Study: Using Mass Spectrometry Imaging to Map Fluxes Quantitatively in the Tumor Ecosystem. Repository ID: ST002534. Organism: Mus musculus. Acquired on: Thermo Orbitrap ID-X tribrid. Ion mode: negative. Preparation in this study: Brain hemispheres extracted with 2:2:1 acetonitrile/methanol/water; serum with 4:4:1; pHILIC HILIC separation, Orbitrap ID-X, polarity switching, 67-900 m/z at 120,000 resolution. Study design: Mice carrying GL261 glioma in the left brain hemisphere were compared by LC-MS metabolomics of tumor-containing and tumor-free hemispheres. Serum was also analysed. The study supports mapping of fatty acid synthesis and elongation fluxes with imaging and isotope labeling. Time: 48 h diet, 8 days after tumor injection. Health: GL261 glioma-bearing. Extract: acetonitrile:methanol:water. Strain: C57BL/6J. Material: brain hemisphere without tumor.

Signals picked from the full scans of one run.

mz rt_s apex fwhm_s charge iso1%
105.936 658 7.0e3 18 - -
100.986 658 5.8e3 8 - -
93.019 658 5.2e3 39 - -
91.021 658 4.7e3 21 - -
96.960 658 4.7e3 59 - -
148.040 658 3.4e3 61 - -
111.020 658 1.8e3 29 - -
133.014 660 8.9e3 23 - -
388.868 660 3.0e3 112 - -
746.815 660 2.7e3 55 - -
130.051 660 1.7e3 68 - -
632.779 660 1.7e3 41 - -
87.045 660 1.5e3 25 - -
83.025 661 5.8e3 16 - -
102.056 661 4.6e3 20 - -
75.009 661 3.9e3 60 - -
80.965 661 3.3e3 18 - -
461.867 661 2.6e3 60 - -
116.072 661 2.1e3 80 - -
124.040 661 2.0e3 18 - -
179.056 661 2.0e3 25 - -
82.030 661 1.8e3 27 - -
113.036 661 1.8e3 20 - -
527.888 661 1.4e3 25 - -
768.793 661 1.3e3 27 - -
87.009 663 5.8e3 18 - -
195.906 663 3.9e3 10 - -
172.958 663 3.8e3 68 - -
145.098 663 3.3e3 16 - -
117.019 663 2.6e3 66 - -
96.009 663 1.8e3 14 - -
129.056 663 1.7e3 23 - -
245.879 663 1.3e3 18 - -
88.040 665 6.8e3 20 - -
96.970 667 5.2e3 88 - -
144.975 667 4.3e3 74 - -
87.003 669 2.4e3 31 - -
124.040 669 2.3e3 27 - -
116.035 669 2.2e3 43 - -
111.009 669 2.1e3 98 - -
96.009 669 2.0e3 29 - -
105.936 671 7.7e3 10 - -
75.962 671 4.7e3 33 - -
158.950 673 5.5e3 45 - -
93.019 673 4.9e3 12 - -
93.009 673 2.4e3 21 - -
88.040 675 7.3e3 8 - -
90.971 675 5.6e3 35 - -
87.009 675 5.2e3 14 - -
746.814 675 2.9e3 18 - -
125.900 679 3.7e3 39 - -
80.965 679 2.7e3 20 - -
93.009 679 2.5e3 14 - -
115.040 679 2.0e3 37 - -
100.986 681 7.1e3 23 - -
157.949 681 6.0e3 55 - -
77.970 681 2.0e3 27 - -
155.002 681 1.4e3 21 - -
96.977 683 5.4e3 10 - -
111.020 683 2.3e3 27 - -
170.997 683 1.9e3 53 - -
105.936 685 9.5e3 10 - -
95.980 685 9.3e3 29 - -
173.104 685 5.4e3 8 - -
178.051 685 3.8e3 45 - -
99.926 685 2.8e3 21 - -
235.927 685 1.4e3 61 - -
561.821 685 1.3e3 68 - -
98.025 687 5.2e3 45 - -
121.029 687 3.8e3 127 - -
594.793 687 3.4e3 125 - -
78.967 687 1.7e3 18 - -
127.015 687 1.7e3 68 - -
87.045 687 1.5e3 20 - -
90.010 687 1.5e3 184 - -
782.881 687 1.3e3 41 - -
133.014 689 8.5e3 14 - -
100.986 689 7.8e3 22 - -
94.990 689 7.1e3 41 - -
96.977 689 5.8e3 43 - -
121.041 689 3.8e3 53 - -
75.009 689 3.3e3 10 - -
87.003 689 2.9e3 21 - -
94.001 689 1.8e3 70 - -
131.082 689 1.7e3 18 - -
570.826 689 1.6e3 61 - -
581.817 689 1.3e3 113 - -
134.047 691 5.3e3 88 - -
75.962 691 4.9e3 27 - -
212.913 691 4.8e3 251 - -
85.030 691 4.5e3 88 - -
724.832 691 3.6e3 25 - -
162.982 691 2.7e3 29 - -
116.959 691 2.1e3 29 - -
748.776 691 1.8e3 37 - -
294.179 691 1.5e3 119 - -
122.025 691 1.4e3 21 - -
126.905 693 1.3e4 119 - -
330.911 693 1.2e4 133 - -
312.901 693 1.1e4 189 - -
294.890 693 7.1e3 183 - -
677.848 693 1.6e3 39 - -
136.040 693 1.5e3 14 - -
253.934 693 1.4e3 59 - -
242.944 693 1.4e3 37 - -
187.097 693 1.3e3 74 - -
313.900 693 1.3e3 57 - -
194.906 695 2.1e4 23 - -
176.961 695 7.9e3 14 - -
166.054 695 7.2e3 63 - -
116.927 695 3.7e3 8 - -
195.906 695 3.5e3 14 - -
117.929 695 3.1e3 23 - -
154.947 695 3.0e3 14 - -
760.902 695 2.9e3 96 - -
179.056 695 2.6e3 29 - -
388.877 695 2.1e3 125 - -
114.020 695 1.8e3 74 - -
114.936 695 1.5e3 80 - -
128.035 697 1.4e4 261 - -
83.025 697 7.5e3 47 - -
94.990 697 6.8e3 24 - -
560.839 697 3.1e3 51 - -
105.044 697 1.8e3 55 - -
105.936 699 1.0e4 20 - -
88.040 699 7.6e3 23 - -
75.009 699 3.7e3 22 - -
124.040 699 2.7e3 14 - -
142.051 699 2.3e3 27 - -
91.030 699 1.5e3 61 - -
157.123 703 5.4e3 78 1 15
93.009 703 2.6e3 29 - -
116.035 703 2.2e3 8 - -
127.897 703 1.7e3 39 - -
648.821 703 1.5e3 31 - -
452.844 703 1.2e3 21 - -
94.980 704 2.1e4 12 - -
252.934 704 1.9e4 221 - -
92.022 704 9.0e3 145 - -
133.014 704 8.8e3 35 - -
234.920 704 6.9e3 27 - -
102.056 704 4.6e3 74 - -
88.988 704 3.7e3 25 - -
87.003 704 3.0e3 24 - -
96.009 704 2.2e3 12 - -
129.056 704 1.9e3 65 - -
115.040 704 1.8e3 16 - -
410.859 704 1.7e3 37 - -
135.030 704 1.4e3 51 - -
185.082 704 1.3e3 53 - -
414.859 706 8.7e3 188 - -
350.914 706 8.4e3 73 - -
572.812 706 8.0e3 170 1 12
99.020 706 4.3e3 117 - -
274.916 706 3.5e3 127 - -
235.954 706 2.9e3 39 - -
592.831 706 2.5e3 80 - -
584.937 706 2.3e3 39 - -
192.023 706 2.0e3 57 - -
610.797 706 1.8e3 35 - -
160.949 706 1.7e3 16 - -
564.841 706 1.6e3 20 - -
493.836 706 1.6e3 59 - -
548.867 708 2.2e4 228 1 4
394.873 708 2.0e3 43 - -
768.795 708 1.6e3 20 - -
483.848 708 1.5e3 55 - -
770.758 708 1.3e3 69 - -
104.043 710 1.2e4 208 - -
87.009 710 6.2e3 25 - -
138.935 710 5.4e3 53 - -
125.900 710 5.0e3 59 - -
98.025 710 4.8e3 33 - -
372.890 710 3.7e3 236 - -
121.041 710 3.4e3 16 - -
74.025 710 3.0e3 45 - -
412.848 710 1.3e3 90 - -
608.884 712 4.4e3 117 - -
724.829 712 4.4e3 31 - -
594.795 712 3.8e3 55 - -
746.810 712 2.8e3 63 - -
117.019 712 2.4e3 94 - -
666.856 712 2.2e3 23 - -
726.796 712 2.0e3 45 - -
586.822 712 1.5e3 24 - -
331.911 712 1.4e3 43 - -
147.030 712 1.4e3 63 - -
107.934 714 5.4e3 82 - -
179.056 714 2.5e3 18 - -
632.779 714 2.2e3 59 - -
236.928 714 1.5e3 211 - -
590.823 714 1.3e3 94 - -
806.830 716 1.5e3 20 - -
480.845 716 1.3e3 25 - -
166.957 718 2.3e3 72 - -
165.040 718 1.3e3 100 - -
176.961 720 8.1e3 12 - -
94.991 720 7.6e3 29 - -
154.947 720 5.7e3 8 - -
117.929 720 4.3e3 8 - -
